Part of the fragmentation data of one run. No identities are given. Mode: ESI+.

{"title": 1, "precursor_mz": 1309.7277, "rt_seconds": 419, "x": [666.358,667.349,668.368,644.377,645.371,644.320,667.282,511.315,666.248,534.353,482.317,1171.197,351.250,507.268], "relInt": [1000,367,103,92,84,62,62,58,58,53,51,51,50,48]}

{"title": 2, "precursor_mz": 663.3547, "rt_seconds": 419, "x": [246.094,630.330,562.273,461.260,341.296,622.024,520.266,308.055,631.342,344.249,482.307,188.082,443.268,644.367], "relInt": [1000,990,861,837,541,493,479,474,464,378,368,359,359,359]}

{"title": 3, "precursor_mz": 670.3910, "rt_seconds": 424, "x": [367.312,188.089,152.072,586.350,206.102,368.312,220.027,122.060,134.065,140.072,587.344,294.063,568.324,634.379], "relInt": [1000,579,526,384,294,255,178,131,108,102,86,82,77,75]}

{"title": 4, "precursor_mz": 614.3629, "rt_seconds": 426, "x": [341.305,158.079,176.090,140.071,342.305,294.074,560.338,317.208,220.034,542.330,122.059,561.341], "relInt": [1000,423,359,315,272,166,144,139,122,122,90,52]}

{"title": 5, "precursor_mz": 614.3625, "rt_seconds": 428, "x": [341.302,158.080,342.305,176.089,140.070,122.059,220.034,294.071,542.317,159.082,560.333,343.309], "relInt": [1000,506,265,259,196,167,140,104,66,61,51,51]}

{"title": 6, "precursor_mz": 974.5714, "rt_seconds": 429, "x": [341.303,526.312,508.306,421.266,342.310,106.049,527.312,509.309,422.275,260.049,528.315,88.040,422.239,354.294], "relInt": [1000,829,315,278,255,179,148,116,75,60,56,53,49,44]}

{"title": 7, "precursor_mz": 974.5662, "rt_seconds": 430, "x": [526.316,341.308,508.308,421.282,527.325,342.310,106.051,509.310,155.012,88.041,354.297,528.315,422.285,260.048], "relInt": [1000,941,395,369,263,242,214,181,135,114,79,74,73,71]}

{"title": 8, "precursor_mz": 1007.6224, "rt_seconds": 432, "x": [482.323,341.303,483.326,464.312,342.309,526.298,465.316,484.331,421.271], "relInt": [1000,329,261,209,73,65,48,47,44]}

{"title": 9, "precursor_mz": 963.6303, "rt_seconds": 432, "x": [482.324,341.305,483.326,464.314,342.309,465.314,484.335], "relInt": [1000,303,253,172,60,49,43]}

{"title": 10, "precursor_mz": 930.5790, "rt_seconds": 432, "x": [482.321,341.306,483.325,464.314,342.312,421.270,484.333,310.307,465.319,216.062], "relInt": [1000,586,243,218,145,102,74,74,70,60]}

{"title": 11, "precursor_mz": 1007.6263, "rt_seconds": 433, "x": [482.324,341.304,483.325,464.311,342.307,526.317,465.313,484.332,524.372,421.271], "relInt": [1000,306,284,154,83,53,48,45,44,41]}

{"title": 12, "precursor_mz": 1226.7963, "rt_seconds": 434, "x": [482.322,483.323,963.647,964.629,464.317], "relInt": [1000,248,227,99,42]}

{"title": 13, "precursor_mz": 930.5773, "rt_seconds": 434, "x": [482.324,341.302,464.323,464.291,483.330,216.054,310.311,342.310,465.308,421.254,184.070,341.243,198.047,484.333], "relInt": [1000,880,312,247,201,151,142,125,97,89,76,64,58,56]}

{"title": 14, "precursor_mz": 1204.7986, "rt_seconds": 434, "x": [482.325,483.328,963.628,964.612,964.678,484.341,965.637], "relInt": [1000,319,273,134,87,79,69]}

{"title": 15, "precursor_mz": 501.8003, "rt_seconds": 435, "x": [461.260,341.295,443.249,462.261,164.007,195.002,145.996,381.290,104.107,327.285,290.937], "relInt": [1000,154,150,101,70,64,62,51,49,44,42]}

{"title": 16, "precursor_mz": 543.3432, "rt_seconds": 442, "x": [487.275,104.107,488.281,341.302,506.353,146.981], "relInt": [1000,600,93,77,75,50]}

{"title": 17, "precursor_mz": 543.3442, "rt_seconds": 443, "x": [487.278,104.106,488.285,146.982,506.360,341.303,543.344], "relInt": [1000,497,77,70,51,49,40]}

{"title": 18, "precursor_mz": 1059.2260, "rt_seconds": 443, "x": [524.364,1047.723,1048.731,525.374,546.344,1049.728,547.355,104.105,524.283,1050.733,526.383,506.358], "relInt": [1000,630,339,334,229,122,109,98,83,50,47,44]}

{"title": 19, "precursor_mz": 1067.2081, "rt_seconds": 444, "x": [546.352,524.369,547.360,525.362,546.299,104.104,526.381,1067.200], "relInt": [1000,487,414,238,173,149,81,68]}

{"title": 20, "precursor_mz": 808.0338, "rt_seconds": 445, "x": [184.069,546.351,547.358,104.107,524.379,806.525,625.512,805.560,185.076,805.506,105.114,804.528], "relInt": [1000,724,156,134,80,70,52,47,45,45,42,42]}

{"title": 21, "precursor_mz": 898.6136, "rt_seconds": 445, "x": [546.347,547.353,104.107,487.278,488.280,548.357], "relInt": [1000,332,220,171,75,69]}

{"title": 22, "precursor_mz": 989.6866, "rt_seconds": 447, "x": [524.373,525.369,184.067,526.390,104.107,546.354,466.323,524.282,526.351,518.324], "relInt": [1000,311,112,105,80,65,53,52,51,49]}

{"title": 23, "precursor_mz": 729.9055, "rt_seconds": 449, "x": [184.072,375.244,376.256,488.255,689.307,431.229,637.222,553.235,421.723], "relInt": [1000,454,194,52,48,47,44,44,41]}

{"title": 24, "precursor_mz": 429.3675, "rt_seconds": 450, "x": [165.089,137.093,166.088,135.077,163.070], "relInt": [1000,144,127,50,44]}

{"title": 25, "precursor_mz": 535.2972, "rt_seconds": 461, "x": [184.073,104.105,195.006,341.304,177.007,355.324,124.997], "relInt": [1000,219,106,62,52,41,40]}

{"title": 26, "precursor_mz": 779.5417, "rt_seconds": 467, "x": [401.263,402.267,184.072], "relInt": [1000,251,116]}

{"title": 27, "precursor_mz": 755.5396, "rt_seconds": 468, "x": [401.265,377.266,402.268,184.071,378.267], "relInt": [1000,389,266,94,74]}

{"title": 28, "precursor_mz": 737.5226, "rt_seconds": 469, "x": [378.270,379.273,263.235,377.268,411.199,380.275,337.276,409.201,413.198,245.223,264.239,383.243,410.207,184.073], "relInt": [1000,633,417,406,314,260,254,147,131,127,105,83,73,66]}

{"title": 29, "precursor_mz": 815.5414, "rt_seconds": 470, "x": [461.260,462.266,184.071], "relInt": [1000,249,149]}

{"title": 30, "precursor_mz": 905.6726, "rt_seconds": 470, "x": [374.256,551.393,374.759,551.894,375.258,374.217,552.408,374.706,377.244,196.836,552.913,369.335,462.242,794.448], "relInt": [1000,604,460,338,178,170,120,71,55,48,47,44,43,43]}

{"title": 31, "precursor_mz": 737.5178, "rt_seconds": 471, "x": [378.266,377.263,379.270,263.234,380.274,411.197,245.223,337.268,409.198,184.068,383.241,413.203,377.203,412.212], "relInt": [1000,647,569,402,294,285,215,156,148,102,84,83,78,73]}

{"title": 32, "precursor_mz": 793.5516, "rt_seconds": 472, "x": [183.041,313.273,377.262,184.069,421.264,314.274,184.040,378.273,421.298,438.200,422.265,183.003,98.983,314.238], "relInt": [1000,829,261,205,168,121,115,106,104,91,77,69,67,67]}

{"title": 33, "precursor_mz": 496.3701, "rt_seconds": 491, "x": [184.071,322.342,340.361,104.100,173.024,323.337,125.004,177.013,324.363,405.190,308.985,313.279,323.368,206.092], "relInt": [1000,527,233,196,90,86,77,61,60,60,59,59,54,53]}

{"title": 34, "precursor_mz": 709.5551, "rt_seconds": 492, "x": [353.264,379.280,354.266,377.264,380.282,355.269,378.271], "relInt": [1000,658,198,196,176,44,41]}

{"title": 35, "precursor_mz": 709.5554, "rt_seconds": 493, "x": [353.265,379.280,354.268,380.283,377.264], "relInt": [1000,772,191,163,41]}

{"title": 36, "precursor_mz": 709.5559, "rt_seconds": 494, "x": [353.267,379.283,380.284,354.268,184.073,351.251], "relInt": [1000,808,195,191,154,49]}

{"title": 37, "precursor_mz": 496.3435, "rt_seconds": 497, "x": [184.075,104.108,185.074,155.948,184.018,426.317,186.089,295.062,258.050,123.115], "relInt": [1000,141,139,56,56,50,48,48,46,45]}

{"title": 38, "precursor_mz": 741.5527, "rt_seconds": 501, "x": [380.283,379.281,381.285,382.288,413.216,265.253,339.281,385.267,415.214,184.071,385.754,603.520], "relInt": [1000,766,656,224,116,94,93,73,71,68,49,46]}

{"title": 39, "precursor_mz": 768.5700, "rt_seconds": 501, "x": [184.073,627.531,628.539,169.027,411.288], "relInt": [1000,116,108,92,47]}

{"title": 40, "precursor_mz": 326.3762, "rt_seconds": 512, "x": [326.374,186.219,187.225,184.204], "relInt": [1000,688,202,90]}

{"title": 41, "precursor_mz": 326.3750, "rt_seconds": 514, "x": [186.220,326.376,187.224,184.203], "relInt": [1000,982,140,115]}

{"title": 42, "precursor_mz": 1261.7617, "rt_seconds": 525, "x": [366.137,204.086,367.141,186.076], "relInt": [1000,193,135,54]}

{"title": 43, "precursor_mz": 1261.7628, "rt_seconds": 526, "x": [366.140,367.140,204.085,186.076,572.524], "relInt": [1000,193,158,61,54]}

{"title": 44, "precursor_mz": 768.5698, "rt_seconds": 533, "x": [184.072,407.310,381.289,382.297,341.302,385.230], "relInt": [1000,138,106,51,49,44]}

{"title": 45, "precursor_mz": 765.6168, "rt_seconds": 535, "x": [184.070,381.300,407.305,408.316,185.075,274.084,382.305,627.537,406.331,125.000,383.277,338.285,286.028,561.479], "relInt": [1000,258,249,168,82,74,70,67,65,58,58,57,54,54]}

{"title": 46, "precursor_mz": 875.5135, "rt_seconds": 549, "x": [283.998,268.004,575.502,284.997,576.508,305.975,268.996,322.012,184.074,562.253,560.226,266.009,584.247,585.255], "relInt": [1000,567,431,315,267,182,153,146,142,126,118,103,92,90]}

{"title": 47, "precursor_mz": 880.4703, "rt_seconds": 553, "x": [305.980,306.979,880.474,283.995,285.005,307.979,268.002,184.074,575.503,283.022,269.010,577.499], "relInt": [1000,209,199,88,74,71,70,64,53,48,43,40]}

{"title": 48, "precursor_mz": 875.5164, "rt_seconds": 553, "x": [283.997,267.997,575.500,322.014,305.980,269.004,184.071,576.492,283.960,285.006,584.234,109.100,266.992,281.975], "relInt": [1000,810,260,247,232,179,165,141,140,109,88,76,76,76]}

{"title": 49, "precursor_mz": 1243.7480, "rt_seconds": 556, "x": [366.140,204.081,367.144,536.521,367.102,186.083,780.581,368.154,184.079,366.028], "relInt": [1000,165,145,100,93,84,69,64,62,42]}

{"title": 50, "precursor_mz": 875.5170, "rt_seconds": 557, "x": [283.998,268.005,575.506,322.021,305.979,184.066,284.999,321.994,840.471,281.988,267.959,578.266,576.497,265.963], "relInt": [1000,752,217,181,174,157,149,144,141,127,108,101,87,84]}

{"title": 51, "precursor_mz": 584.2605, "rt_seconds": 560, "x": [299.141,286.132,300.140,287.136], "relInt": [1000,215,209,68]}

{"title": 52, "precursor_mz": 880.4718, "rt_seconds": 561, "x": [305.976,880.480,306.978,268.002,575.491,283.992,307.980,184.070,576.497,284.990,285.998], "relInt": [1000,229,199,97,75,71,68,67,65,57,48]}

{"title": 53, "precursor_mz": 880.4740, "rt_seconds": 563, "x": [305.979,880.468,268.001,306.975,284.003,284.997,303.982,307.976,268.990,585.240,284.942,183.049,577.518], "relInt": [1000,371,159,131,120,112,95,89,49,45,44,42,42]}

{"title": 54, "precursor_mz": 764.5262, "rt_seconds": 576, "x": [184.071,185.075,186.076,623.504,760.576], "relInt": [1000,320,107,78,45]}

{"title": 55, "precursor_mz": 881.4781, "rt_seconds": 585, "x": [305.978,306.984,284.002,881.475,303.980,576.517,307.980,104.109,577.511,268.006,281.980,109.100,305.906], "relInt": [1000,121,103,72,59,59,51,50,46,44,42,41,40]}

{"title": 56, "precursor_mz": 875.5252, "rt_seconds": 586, "x": [283.999,268.005,575.505,285.001,305.981,184.072,281.999,321.990,576.505,562.268,478.342,269.005,841.496,322.014], "relInt": [1000,717,235,148,144,135,111,110,105,101,89,84,71,65]}

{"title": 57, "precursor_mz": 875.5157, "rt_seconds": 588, "x": [283.999,268.005,575.507,305.982,576.506,322.016,284.994,303.987,562.257,286.004,575.453,86.095,269.010,478.327], "relInt": [1000,354,291,199,159,139,115,110,84,83,79,66,62,57]}

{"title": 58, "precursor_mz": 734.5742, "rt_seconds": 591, "x": [282.276,554.511,264.265,184.072,555.513,300.285,283.282,572.526,536.505,265.248,537.501,265.273,573.523,318.296], "relInt": [1000,821,448,407,336,326,219,214,191,182,145,114,87,81]}

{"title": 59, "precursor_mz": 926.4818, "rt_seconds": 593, "x": [184.071,758.567,756.554,185.076,759.550,880.465,781.536,757.557,306.983,625.527,780.543,881.482,760.561,164.016], "relInt": [1000,241,214,190,116,116,89,79,72,68,62,57,56,53]}

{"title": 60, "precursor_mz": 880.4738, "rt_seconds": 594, "x": [305.977,880.466,306.983,268.003,283.994,303.981,575.504,284.983,282.987,305.936,307.977], "relInt": [1000,192,132,125,81,79,61,60,59,47,41]}

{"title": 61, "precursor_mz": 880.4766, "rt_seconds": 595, "x": [305.982,880.474,306.986,283.993,303.989,307.982,576.493,285.002,518.485,268.005,184.074,575.502,269.010,264.235], "relInt": [1000,277,247,97,89,84,73,65,64,61,60,50,48,41]}

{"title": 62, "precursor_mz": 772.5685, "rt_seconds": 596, "x": [184.074,146.981,185.077,164.013,222.084,179.139,185.054], "relInt": [1000,147,117,61,56,52,51]}

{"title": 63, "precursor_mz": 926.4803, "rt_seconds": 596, "x": [184.071,758.572,780.546,305.983,781.564,759.542,781.530], "relInt": [1000,163,105,79,46,43,43]}

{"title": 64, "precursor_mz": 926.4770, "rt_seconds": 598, "x": [184.070,758.557,185.073,305.979,283.997,267.999,881.469], "relInt": [1000,124,119,112,57,49,47]}

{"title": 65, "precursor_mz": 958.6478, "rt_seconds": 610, "x": [337.272,617.515,599.512,339.276,338.275,618.532,163.057,305.983,245.225,261.215,600.515,618.484,263.234,104.108], "relInt": [1000,306,216,200,183,130,108,89,75,74,69,65,62,60]}

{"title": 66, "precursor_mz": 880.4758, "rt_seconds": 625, "x": [305.979,880.473,306.979,283.991,303.977,268.998,843.495,878.565,304.982,576.513,587.212,508.240], "relInt": [1000,303,129,94,80,52,52,48,47,46,45,42]}

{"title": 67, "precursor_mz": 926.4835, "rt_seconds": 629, "x": [184.072,759.578,780.545,758.574,305.976,185.077,760.561,84.044,445.117,882.459,548.216,182.080,311.134,502.260], "relInt": [1000,137,129,100,96,93,67,60,56,56,54,52,47,46]}

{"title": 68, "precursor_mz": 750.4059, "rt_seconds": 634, "x": [709.378,711.379,710.379,709.248,710.273,712.373,191.897,184.073,142.124,97.100,107.049,533.394,209.077], "relInt": [1000,458,332,121,109,103,67,64,48,46,46,45,45]}

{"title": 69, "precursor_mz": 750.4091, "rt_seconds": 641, "x": [709.379,711.381,710.382,712.383], "relInt": [1000,527,424,171]}

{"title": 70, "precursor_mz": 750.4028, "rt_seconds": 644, "x": [709.383,710.382,711.377,712.389], "relInt": [1000,470,411,110]}

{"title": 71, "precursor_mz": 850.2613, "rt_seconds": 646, "x": [355.067,371.101,356.070,223.063,299.064,429.095,359.033,357.074,372.096,373.106,297.095,300.061,167.056,360.029], "relInt": [1000,479,457,331,302,278,264,177,176,173,172,140,125,119]}

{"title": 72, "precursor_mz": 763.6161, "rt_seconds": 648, "x": [184.073,185.076,582.542,282.285,265.250,186.068,283.287,601.547,583.546,584.545,600.530], "relInt": [1000,358,202,124,69,69,66,66,51,51,50]}

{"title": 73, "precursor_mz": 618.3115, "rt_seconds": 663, "x": [558.024,540.036,477.984,333.058,335.064,351.953,315.051,539.994,475.985,331.930,395.969,393.961,180.976,171.062], "relInt": [1000,985,941,787,735,676,588,588,574,529,500,485,478,456]}

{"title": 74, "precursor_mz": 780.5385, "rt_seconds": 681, "x": [146.982,184.070,597.519,598.492,597.486,780.544,721.511,86.094,575.527,576.522,722.464,721.456,239.243,164.994], "relInt": [1000,309,265,253,231,229,225,172,152,149,137,132,108,68]}

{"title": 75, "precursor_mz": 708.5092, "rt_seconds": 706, "x": [607.392,551.323,495.261,663.453,608.399,552.329,664.455,496.265,439.208,551.249,609.397,553.317,497.285,665.462], "relInt": [1000,856,646,572,396,332,255,175,110,75,75,68,57,57]}

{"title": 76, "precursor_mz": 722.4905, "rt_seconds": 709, "x": [685.435,495.268,607.396,663.460,551.337,664.452,552.331,496.264,254.822], "relInt": [1000,113,103,94,91,45,45,44,42]}

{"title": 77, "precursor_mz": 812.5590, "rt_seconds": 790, "x": [184.072,627.536,185.074,146.975,341.292,628.522,201.168,206.894,90.972,342.296,86.096,421.248,231.126,313.928], "relInt": [1000,233,115,101,94,74,63,55,55,52,51,51,49,49]}

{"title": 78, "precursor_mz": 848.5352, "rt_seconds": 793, "x": [780.554,781.552,146.980,597.482,721.477,598.493,722.498,216.927,524.306,575.506,184.077,736.619,127.152,86.111], "relInt": [1000,374,364,288,233,151,116,115,96,66,62,62,59,55]}

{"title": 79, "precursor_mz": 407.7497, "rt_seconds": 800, "x": [184.073,163.016,190.997,189.002,86.097,203.012,185.013,124.999,181.028,140.983,352.815,201.012,187.010,217.012], "relInt": [1000,875,621,571,560,516,457,446,383,376,332,326,307,298]}

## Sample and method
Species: Mus musculus
MS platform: maXis
Background: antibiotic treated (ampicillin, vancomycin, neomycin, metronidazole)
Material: duodenum
Extract: methanol-water (7:3)
Treatment: gavage of Glycocholic acid
Method: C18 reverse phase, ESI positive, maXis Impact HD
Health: healthy
Project: Antibiotic Mice All Tissue
